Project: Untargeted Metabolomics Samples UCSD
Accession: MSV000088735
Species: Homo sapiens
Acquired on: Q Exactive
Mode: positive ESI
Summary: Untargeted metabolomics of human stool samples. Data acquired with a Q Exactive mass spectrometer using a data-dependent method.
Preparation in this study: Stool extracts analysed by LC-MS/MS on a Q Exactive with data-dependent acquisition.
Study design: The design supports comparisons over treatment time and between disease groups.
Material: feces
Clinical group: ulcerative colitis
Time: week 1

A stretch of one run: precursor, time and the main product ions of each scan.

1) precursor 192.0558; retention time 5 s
87.044 -> I=58
87.092 -> I=50
105.963 -> I=23
107.960 -> I=89
123.965 -> I=38
128.019 -> I=86
141.971 -> I=29
149.014 -> I=163
151.029 -> I=1000
151.950 -> I=46
152.032 -> I=57
153.027 -> I=179
167.024 -> I=126
169.040 -> I=586
170.006 -> I=31
171.038 -> I=97
179.036 -> I=99
181.034 -> I=25

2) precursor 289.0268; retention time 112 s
90.977 -> I=114
107.049 -> I=1000
108.053 -> I=68
113.964 -> I=123
162.984 -> I=387
164.016 -> I=65
180.995 -> I=190
182.995 -> I=61
194.974 -> I=371
196.954 -> I=177
204.011 -> I=77
206.011 -> I=98
212.984 -> I=145
214.964 -> I=133
227.022 -> I=73
248.000 -> I=165
248.900 -> I=122
266.011 -> I=170

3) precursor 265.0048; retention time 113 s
55.935 -> I=56
99.123 -> I=51
107.049 -> I=353
113.964 -> I=408
131.974 -> I=75
162.984 -> I=87
193.966 -> I=173
197.019 -> I=1000
197.039 -> I=179
198.022 -> I=81
213.035 -> I=52
217.974 -> I=51
219.000 -> I=78
232.790 -> I=52
241.028 -> I=235
242.033 -> I=91
244.070 -> I=53
259.039 -> I=265

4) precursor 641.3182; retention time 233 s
91.891 -> I=79
96.083 -> I=43
101.109 -> I=46
124.076 -> I=48
162.091 -> I=100
180.102 -> I=1000
181.105 -> I=67
206.081 -> I=146
289.154 -> I=56
303.170 -> I=250
308.113 -> I=140
362.802 -> I=53
379.398 -> I=50
525.106 -> I=44
538.883 -> I=57
604.829 -> I=51
614.745 -> I=52
625.544 -> I=58

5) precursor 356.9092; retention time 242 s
90.977 -> I=1000
98.984 -> I=30
124.915 -> I=30
199.922 -> I=37
220.934 -> I=606
288.922 -> I=294
323.331 -> I=30

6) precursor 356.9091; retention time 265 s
56.025 -> I=28
90.977 -> I=1000
93.039 -> I=30
220.934 -> I=631
257.160 -> I=37
288.922 -> I=243
295.252 -> I=35

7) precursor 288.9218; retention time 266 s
88.076 -> I=27
90.977 -> I=1000
220.934 -> I=297
242.248 -> I=51
247.178 -> I=66

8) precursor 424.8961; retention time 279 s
90.977 -> I=1000
124.886 -> I=38
154.887 -> I=49
220.935 -> I=577
222.868 -> I=40
288.922 -> I=329
317.753 -> I=40
342.356 -> I=42

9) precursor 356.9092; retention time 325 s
90.977 -> I=1000
91.891 -> I=54
97.928 -> I=28
116.053 -> I=43
118.115 -> I=24
121.102 -> I=30
147.002 -> I=26
220.934 -> I=543
245.994 -> I=34
288.922 -> I=256
296.963 -> I=30
328.265 -> I=29

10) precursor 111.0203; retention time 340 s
58.066 -> I=21
70.065 -> I=20
72.937 -> I=50
77.999 -> I=217
78.999 -> I=22
83.061 -> I=23
87.004 -> I=1000
88.004 -> I=475
89.002 -> I=185
90.948 -> I=36
96.009 -> I=41
97.009 -> I=161
98.007 -> I=91
100.024 -> I=21
105.003 -> I=36

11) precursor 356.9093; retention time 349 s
51.904 -> I=25
57.081 -> I=29
80.948 -> I=35
82.945 -> I=33
90.977 -> I=1000
158.964 -> I=35
220.934 -> I=759
221.937 -> I=33
255.059 -> I=35
288.921 -> I=269

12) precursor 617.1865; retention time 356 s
90.977 -> I=96
171.850 -> I=34
249.158 -> I=35
286.047 -> I=36
345.237 -> I=1000
346.241 -> I=225
357.676 -> I=36
371.933 -> I=38
401.285 -> I=38
413.225 -> I=103
414.228 -> I=43
513.023 -> I=35

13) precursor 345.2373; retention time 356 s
64.978 -> I=20
80.037 -> I=11
80.948 -> I=65
90.977 -> I=218
91.891 -> I=28
103.054 -> I=12
119.086 -> I=16
158.964 -> I=14
236.906 -> I=22
303.240 -> I=27
345.237 -> I=1000

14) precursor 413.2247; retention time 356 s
64.978 -> I=27
80.948 -> I=31
90.977 -> I=99
91.891 -> I=42
119.086 -> I=112
121.065 -> I=40
158.964 -> I=44
271.154 -> I=23
345.216 -> I=27
345.237 -> I=1000
345.259 -> I=24
346.241 -> I=263

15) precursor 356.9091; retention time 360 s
71.061 -> I=34
90.977 -> I=1000
91.890 -> I=51
108.912 -> I=34
176.114 -> I=37
219.254 -> I=39
220.934 -> I=673
288.921 -> I=258

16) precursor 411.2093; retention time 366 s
69.038 -> I=23
70.900 -> I=23
80.948 -> I=54
86.096 -> I=48
87.934 -> I=27
90.976 -> I=122
91.890 -> I=47
91.893 -> I=48
101.872 -> I=24
140.068 -> I=23
158.889 -> I=27
164.054 -> I=27
169.915 -> I=27
292.189 -> I=28
303.311 -> I=27
343.221 -> I=1000
344.224 -> I=209
376.297 -> I=30

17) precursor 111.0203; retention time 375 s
58.066 -> I=29
70.065 -> I=29
72.937 -> I=43
77.999 -> I=257
78.999 -> I=40
87.004 -> I=994
88.004 -> I=1000
89.002 -> I=412
90.948 -> I=42
96.009 -> I=49
97.010 -> I=340
98.007 -> I=149

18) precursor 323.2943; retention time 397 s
72.086 -> I=28
83.086 -> I=25
90.977 -> I=75
91.892 -> I=34
100.955 -> I=29
107.967 -> I=59
129.026 -> I=27
158.039 -> I=30
173.117 -> I=28
184.889 -> I=208
186.887 -> I=31
323.294 -> I=1000

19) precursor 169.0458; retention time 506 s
84.960 -> I=844
85.963 -> I=188
86.956 -> I=378
86.964 -> I=222
88.953 -> I=593
100.024 -> I=146
106.963 -> I=107
113.964 -> I=214
118.035 -> I=375
126.972 -> I=127
127.972 -> I=88
128.019 -> I=330
128.971 -> I=91
136.046 -> I=100
146.030 -> I=1000
146.982 -> I=94
147.031 -> I=109
164.040 -> I=100

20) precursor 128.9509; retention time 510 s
77.001 -> I=26
77.999 -> I=396
86.006 -> I=68
87.004 -> I=1000
96.009 -> I=33
111.968 -> I=48
113.964 -> I=680

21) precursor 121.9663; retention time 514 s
56.965 -> I=266
61.008 -> I=36
62.929 -> I=91
70.013 -> I=490
79.018 -> I=1000
88.023 -> I=252
100.024 -> I=28
103.956 -> I=33
121.966 -> I=135

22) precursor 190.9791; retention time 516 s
59.050 -> I=53
82.014 -> I=58
100.024 -> I=98
103.956 -> I=63
105.954 -> I=78
105.963 -> I=489
107.960 -> I=125
110.009 -> I=298
121.966 -> I=363
123.965 -> I=239
128.019 -> I=1000
146.030 -> I=85
146.981 -> I=56
148.977 -> I=92
149.953 -> I=181
151.036 -> I=63
166.988 -> I=87
167.963 -> I=72

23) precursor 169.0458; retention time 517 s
84.960 -> I=588
85.963 -> I=99
86.956 -> I=343
86.964 -> I=154
87.945 -> I=89
88.953 -> I=474
89.060 -> I=98
100.024 -> I=161
110.009 -> I=105
113.964 -> I=93
118.035 -> I=454
128.019 -> I=588
128.971 -> I=307
136.046 -> I=117
146.030 -> I=1000
146.982 -> I=329
147.031 -> I=81
164.040 -> I=99

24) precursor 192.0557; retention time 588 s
59.050 -> I=85
105.963 -> I=66
107.960 -> I=271
110.009 -> I=143
123.965 -> I=215
128.019 -> I=351
141.970 -> I=68
149.014 -> I=94
151.029 -> I=1000
151.950 -> I=62
152.032 -> I=53
153.027 -> I=129
169.040 -> I=638
170.006 -> I=68
170.973 -> I=140
171.038 -> I=102
177.020 -> I=51
179.035 -> I=91
